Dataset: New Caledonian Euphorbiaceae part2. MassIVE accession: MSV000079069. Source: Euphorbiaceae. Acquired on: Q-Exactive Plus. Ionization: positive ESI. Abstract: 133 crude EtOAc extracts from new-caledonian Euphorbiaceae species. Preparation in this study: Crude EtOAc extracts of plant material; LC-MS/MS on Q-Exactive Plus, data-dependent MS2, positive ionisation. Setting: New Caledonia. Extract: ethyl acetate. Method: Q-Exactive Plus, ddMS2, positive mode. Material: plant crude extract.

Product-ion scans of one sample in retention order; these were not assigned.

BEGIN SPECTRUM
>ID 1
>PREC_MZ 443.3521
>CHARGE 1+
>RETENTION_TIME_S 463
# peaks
(57.071, 17) (69.070, 11) (71.086, 21) (81.070, 13) (83.086, 5)
(93.070, 4) (95.086, 18) (107.086, 9) (109.101, 12) (121.101, 8)
(123.117, 8) (135.117, 8) (147.117, 5) (149.096, 9) (149.132, 5)
(163.112, 4) (165.091, 100) (166.094, 6) (177.091, 6) (191.106, 5)
(205.122, 19)
END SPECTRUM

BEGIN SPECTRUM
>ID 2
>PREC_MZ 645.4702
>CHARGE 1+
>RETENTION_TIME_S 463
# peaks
(533.417, 3) (534.422, 1) (601.479, 1) (602.485, 1) (617.476, 1)
(645.471, 100)
END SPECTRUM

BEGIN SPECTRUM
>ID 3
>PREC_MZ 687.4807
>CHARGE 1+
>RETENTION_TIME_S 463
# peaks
(626.449, 5) (627.460, 100) (628.463, 14) (687.481, 82)
END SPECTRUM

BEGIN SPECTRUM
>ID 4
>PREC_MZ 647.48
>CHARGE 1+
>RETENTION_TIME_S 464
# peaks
(95.086, 1) (533.416, 1) (534.422, 4) (535.432, 7) (536.436, 1)
(587.465, 1) (601.444, 1) (602.482, 1) (647.483, 100)
END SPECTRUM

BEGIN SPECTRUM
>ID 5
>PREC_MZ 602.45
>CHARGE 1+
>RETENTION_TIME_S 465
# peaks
(64.020, 5) (114.092, 1) (602.449, 100)
END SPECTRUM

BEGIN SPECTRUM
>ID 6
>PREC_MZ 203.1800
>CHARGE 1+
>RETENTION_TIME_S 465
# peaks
(55.055, 6) (67.055, 5) (69.071, 10) (81.071, 11) (83.086, 5)
(91.055, 4) (93.071, 4) (95.086, 39) (105.070, 25) (107.086, 21)
(109.102, 25) (119.086, 41) (121.102, 14) (123.117, 5) (133.102, 64)
(135.117, 4) (147.117, 61) (148.120, 5) (161.133, 33) (174.141, 5)
(175.148, 9) (203.180, 100)
END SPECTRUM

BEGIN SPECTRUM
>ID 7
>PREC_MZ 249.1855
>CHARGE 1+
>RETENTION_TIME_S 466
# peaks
(55.055, 14) (69.071, 7) (83.086, 8) (93.071, 9) (95.086, 21)
(97.102, 8) (105.070, 7) (107.086, 17) (109.102, 16) (119.086, 22)
(121.102, 18) (133.102, 27) (135.117, 10) (147.117, 27) (149.133, 6)
(153.091, 9) (161.133, 13) (167.107, 7) (189.165, 12) (203.180, 100)
(204.182, 8) (205.196, 7)
END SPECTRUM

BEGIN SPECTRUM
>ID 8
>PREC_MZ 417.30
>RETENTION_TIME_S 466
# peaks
(93.070, 14) (107.086, 28) (121.065, 8) (133.101, 40) (135.117, 16)
(161.096, 35) (179.107, 100) (180.110, 5)
END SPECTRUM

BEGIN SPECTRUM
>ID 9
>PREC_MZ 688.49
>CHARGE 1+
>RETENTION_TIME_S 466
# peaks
(627.461, 100) (628.464, 75) (629.469, 8) (688.485, 18)
END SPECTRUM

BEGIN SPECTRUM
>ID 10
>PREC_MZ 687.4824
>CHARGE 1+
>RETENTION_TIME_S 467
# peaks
(627.461, 100) (628.465, 15) (687.483, 22)
END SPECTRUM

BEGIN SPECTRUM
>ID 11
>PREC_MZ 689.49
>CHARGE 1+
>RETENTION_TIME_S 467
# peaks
(627.462, 8) (628.465, 100) (629.469, 42) (689.492, 13)
END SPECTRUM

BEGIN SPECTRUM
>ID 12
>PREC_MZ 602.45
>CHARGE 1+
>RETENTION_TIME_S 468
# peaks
(114.092, 1) (489.391, 5) (490.394, 4) (573.452, 1) (602.448, 100)
END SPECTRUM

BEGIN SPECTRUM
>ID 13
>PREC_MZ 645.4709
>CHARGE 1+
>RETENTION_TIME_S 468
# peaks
(533.417, 2) (534.424, 1) (535.433, 3) (585.449, 1) (586.451, 1)
(601.487, 1) (602.487, 1) (617.473, 1) (645.471, 100)
END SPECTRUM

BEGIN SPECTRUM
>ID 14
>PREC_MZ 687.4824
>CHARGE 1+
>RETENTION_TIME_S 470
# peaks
(627.462, 100) (628.464, 14) (687.483, 29)
END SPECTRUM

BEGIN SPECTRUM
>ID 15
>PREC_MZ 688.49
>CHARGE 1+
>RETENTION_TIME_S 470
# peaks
(627.461, 100) (628.465, 82) (629.471, 11) (688.486, 25)
END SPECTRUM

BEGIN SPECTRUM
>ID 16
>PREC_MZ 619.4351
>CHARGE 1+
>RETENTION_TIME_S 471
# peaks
(64.061, 14) (64.063, 52) (64.066, 100) (69.071, 12) (95.086, 26)
(506.396, 17) (507.404, 28) (558.422, 45) (559.423, 13)
END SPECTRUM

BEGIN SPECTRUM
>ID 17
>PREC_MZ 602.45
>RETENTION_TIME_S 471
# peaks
(64.057, 1) (64.061, 1) (114.092, 1) (489.392, 1) (491.411, 1)
(557.455, 2) (558.458, 1) (573.456, 1) (602.449, 100)
END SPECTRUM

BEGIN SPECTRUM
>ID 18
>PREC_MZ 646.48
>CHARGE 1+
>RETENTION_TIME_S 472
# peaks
(533.420, 2) (534.425, 1) (585.449, 2) (586.453, 1) (587.463, 1)
(601.481, 1) (627.458, 1) (628.467, 1) (646.475, 100)
END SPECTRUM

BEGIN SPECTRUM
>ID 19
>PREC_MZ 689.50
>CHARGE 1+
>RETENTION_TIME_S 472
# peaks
(353.232, 4) (516.411, 16) (576.433, 5) (627.459, 6) (628.464, 95)
(629.473, 100) (630.479, 11) (689.496, 87)
END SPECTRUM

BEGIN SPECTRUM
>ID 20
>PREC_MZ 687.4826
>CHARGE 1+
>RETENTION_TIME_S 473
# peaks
(63.932, 9) (515.409, 9) (575.429, 5) (627.461, 100) (628.465, 14)
(687.482, 61)
END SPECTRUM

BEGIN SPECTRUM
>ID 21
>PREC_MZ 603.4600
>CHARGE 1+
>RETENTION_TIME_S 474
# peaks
(63.994, 1) (63.998, 3) (491.410, 1) (603.460, 100)
END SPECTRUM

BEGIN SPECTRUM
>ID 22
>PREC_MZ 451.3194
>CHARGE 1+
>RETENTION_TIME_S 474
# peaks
(63.948, 5) (71.050, 27) (83.050, 43) (98.985, 100) (101.060, 8)
(151.016, 9) (199.037, 89)
END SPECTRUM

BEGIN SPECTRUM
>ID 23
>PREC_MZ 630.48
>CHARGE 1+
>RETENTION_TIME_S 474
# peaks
(64.080, 3) (611.466, 4) (612.469, 3) (630.481, 100)
END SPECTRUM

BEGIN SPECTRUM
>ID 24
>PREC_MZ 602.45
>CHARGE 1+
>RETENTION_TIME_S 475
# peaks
(64.027, 3) (321.242, 1) (489.393, 10) (490.396, 5) (491.405, 1)
(602.450, 100)
END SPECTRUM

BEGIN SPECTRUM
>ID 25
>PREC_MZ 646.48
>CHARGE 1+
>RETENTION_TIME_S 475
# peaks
(89.060, 1) (533.418, 10) (534.421, 5) (585.448, 4) (586.454, 3)
(646.474, 100)
END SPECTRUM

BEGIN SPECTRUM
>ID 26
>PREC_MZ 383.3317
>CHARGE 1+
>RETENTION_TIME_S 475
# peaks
(69.071, 24) (81.070, 58) (93.070, 27) (95.086, 100) (105.070, 23)
(107.086, 59) (109.102, 74) (119.086, 34) (121.102, 58) (123.117, 47)
(133.101, 30) (135.117, 58) (137.133, 25) (147.117, 36) (149.133, 66)
(151.112, 25) (159.117, 37) (161.133, 41) (163.148, 35) (165.127, 26)
(177.127, 25) (191.180, 48)
END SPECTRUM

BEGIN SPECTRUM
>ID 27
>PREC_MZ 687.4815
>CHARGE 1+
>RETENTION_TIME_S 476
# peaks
(627.460, 100) (628.463, 71) (629.468, 8) (687.481, 54)
END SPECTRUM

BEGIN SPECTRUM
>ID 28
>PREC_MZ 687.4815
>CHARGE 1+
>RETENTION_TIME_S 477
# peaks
(627.460, 100) (628.463, 15) (687.481, 68)
END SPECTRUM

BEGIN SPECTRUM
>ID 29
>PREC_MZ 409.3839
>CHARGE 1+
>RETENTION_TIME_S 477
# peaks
(69.071, 36) (81.071, 59) (83.086, 22) (93.071, 17) (95.086, 100)
(107.086, 44) (109.102, 84) (119.086, 24) (121.102, 52) (123.117, 44)
(133.101, 22) (135.117, 51) (137.133, 31) (147.117, 28) (149.133, 51)
(161.133, 29) (163.148, 29) (189.164, 24) (191.180, 35) (203.180, 21)
(217.196, 17) (257.227, 19)
END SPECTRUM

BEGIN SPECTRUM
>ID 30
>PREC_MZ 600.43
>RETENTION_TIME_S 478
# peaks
(89.060, 4) (487.376, 27) (488.380, 13) (489.392, 14) (557.453, 6)
(573.452, 3) (600.432, 100)
END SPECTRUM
